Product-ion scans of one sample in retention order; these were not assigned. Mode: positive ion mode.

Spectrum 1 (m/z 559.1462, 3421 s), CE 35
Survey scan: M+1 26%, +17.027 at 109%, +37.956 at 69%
Mz 273.340 Int 8.65 / Mz 362.929 Int 8.09 / Mz 389.289 Int 7.50 / Mz 395.096 Int 36.43 / Mz 396.138 Int 14.03 /
Mz 407.069 Int 13.54 / Mz 413.362 Int 6.61 / Mz 433.238 Int 19.04 / Mz 434.791 Int 8.56 / Mz 439.143 Int 8.06 /
Mz 445.658 Int 7.07 / Mz 477.287 Int 10.52 / Mz 484.771 Int 14.60 / Mz 485.790 Int 10.46 / Mz 495.126 Int 28.00 /
Mz 497.238 Int 8.55 / Mz 500.517 Int 40.06 / Mz 509.389 Int 21.78 / Mz 510.980 Int 25.00 / Mz 513.214 Int 8.98 /
Mz 515.474 Int 14.99 / Mz 517.553 Int 8.55 / Mz 527.327 Int 8.06 / Mz 528.120 Int 10.50 / Mz 541.437 Int 100.00 /
Mz 542.391 Int 34.40 / Mz 550.225 Int 24.10 / Mz 551.669 Int 11.46

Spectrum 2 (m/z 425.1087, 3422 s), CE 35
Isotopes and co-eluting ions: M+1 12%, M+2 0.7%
Mz 144.878 Int 10.25 / Mz 177.047 Int 100.00 / Mz 195.041 Int 6.92 / Mz 321.104 Int 13.75 / Mz 407.271 Int 15.44

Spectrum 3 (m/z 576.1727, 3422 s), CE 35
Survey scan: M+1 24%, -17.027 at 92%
Mz 198.933 Int 4.00 / Mz 309.186 Int 3.48 / Mz 327.152 Int 7.52 / Mz 328.166 Int 3.10 / Mz 345.269 Int 7.18 /
Mz 385.277 Int 3.64 / Mz 395.224 Int 72.12 / Mz 396.135 Int 24.89 / Mz 411.382 Int 5.18 / Mz 429.035 Int 26.37 /
Mz 447.176 Int 59.13 / Mz 448.206 Int 11.66 / Mz 465.097 Int 100.00 / Mz 466.110 Int 26.42 / Mz 505.322 Int 2.04 /
Mz 517.151 Int 2.36 / Mz 533.454 Int 2.24 / Mz 540.542 Int 4.03 / Mz 541.443 Int 6.29 / Mz 545.726 Int 3.35 /
Mz 549.437 Int 2.80 / Mz 555.746 Int 2.33 / Mz 556.483 Int 7.79 / Mz 557.602 Int 3.26 / Mz 558.437 Int 17.20 /
Mz 559.208 Int 18.47 / Mz 560.050 Int 3.45

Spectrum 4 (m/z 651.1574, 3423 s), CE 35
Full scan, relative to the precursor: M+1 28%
Mz 271.086 Int 100.00 / Mz 433.166 Int 4.31 / Mz 475.292 Int 3.67 / Mz 519.155 Int 62.26 / Mz 565.149 Int 5.44

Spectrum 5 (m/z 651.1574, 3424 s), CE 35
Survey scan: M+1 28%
Mz 271.091 Int 100.00 / Mz 272.201 Int 15.28 / Mz 403.215 Int 2.39 / Mz 433.155 Int 4.20 / Mz 475.180 Int 3.38 /
Mz 519.166 Int 58.79 / Mz 520.185 Int 16.50 / Mz 565.091 Int 6.24 / Mz 633.235 Int 2.53

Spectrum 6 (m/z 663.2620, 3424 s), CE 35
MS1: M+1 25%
Mz 305.122 Int 6.93 / Mz 479.297 Int 2.85 / Mz 587.451 Int 4.85 / Mz 630.690 Int 13.68 / Mz 631.296 Int 37.50 /
Mz 645.342 Int 100.00

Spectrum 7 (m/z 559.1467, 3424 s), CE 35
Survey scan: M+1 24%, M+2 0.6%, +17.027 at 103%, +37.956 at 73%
Mz 273.233 Int 10.49 / Mz 278.947 Int 6.52 / Mz 285.175 Int 5.19 / Mz 327.155 Int 6.17 / Mz 343.213 Int 6.15 /
Mz 395.018 Int 4.35 / Mz 396.246 Int 5.06 / Mz 397.268 Int 12.25 / Mz 415.969 Int 4.73 / Mz 433.327 Int 21.17 /
Mz 434.235 Int 5.41 / Mz 439.441 Int 5.41 / Mz 465.550 Int 9.77 / Mz 469.412 Int 5.06 / Mz 470.073 Int 4.70 /
Mz 493.310 Int 4.38 / Mz 502.405 Int 4.35 / Mz 506.438 Int 4.75 / Mz 509.377 Int 40.62 / Mz 512.892 Int 5.81 /
Mz 515.439 Int 8.31 / Mz 519.280 Int 4.38 / Mz 522.883 Int 9.69 / Mz 527.172 Int 5.76 / Mz 533.522 Int 4.40 /
Mz 541.289 Int 100.00 / Mz 542.433 Int 22.08 / Mz 550.577 Int 23.91

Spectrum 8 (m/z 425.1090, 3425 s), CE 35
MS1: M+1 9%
Mz 144.989 Int 12.51 / Mz 177.003 Int 100.00 / Mz 195.127 Int 3.11 / Mz 321.160 Int 10.64 / Mz 406.443 Int 3.78 /
Mz 407.299 Int 12.62

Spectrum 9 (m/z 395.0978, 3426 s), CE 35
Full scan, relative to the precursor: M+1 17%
Mz 119.003 Int 4.82 / Mz 126.969 Int 3.13 / Mz 146.922 Int 100.00 / Mz 165.037 Int 4.41 / Mz 231.054 Int 2.94 /
Mz 291.080 Int 11.52 / Mz 377.149 Int 14.44

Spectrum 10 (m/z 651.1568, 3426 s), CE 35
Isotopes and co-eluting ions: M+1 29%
Mz 271.104 Int 100.00 / Mz 403.203 Int 2.13 / Mz 433.071 Int 5.83 / Mz 475.194 Int 3.68 / Mz 519.152 Int 63.28 /
Mz 565.128 Int 6.12

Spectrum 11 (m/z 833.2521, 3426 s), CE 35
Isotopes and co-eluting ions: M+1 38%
Mz 271.169 Int 62.50 / Mz 313.157 Int 2.12 / Mz 433.219 Int 7.56 / Mz 475.173 Int 2.28 / Mz 519.198 Int 100.00 /
Mz 520.152 Int 2.75 / Mz 585.285 Int 6.38

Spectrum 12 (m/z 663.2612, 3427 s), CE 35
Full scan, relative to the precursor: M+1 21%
Mz 305.149 Int 5.15 / Mz 587.293 Int 3.40 / Mz 603.367 Int 2.31 / Mz 630.513 Int 8.66 / Mz 631.335 Int 38.21 /
Mz 645.297 Int 100.00

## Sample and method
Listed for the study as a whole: Petroselinum crispum, blank sample
MS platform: LTQ-FT (Thermo Fisher Scientific)
Sample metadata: tissue: shoot; treatment: cultivation shelf grown, 15N labeled; organism: Petroselinum crispum; cultivar: Paramount
Study: LC-MS analysis of parsley
Accession: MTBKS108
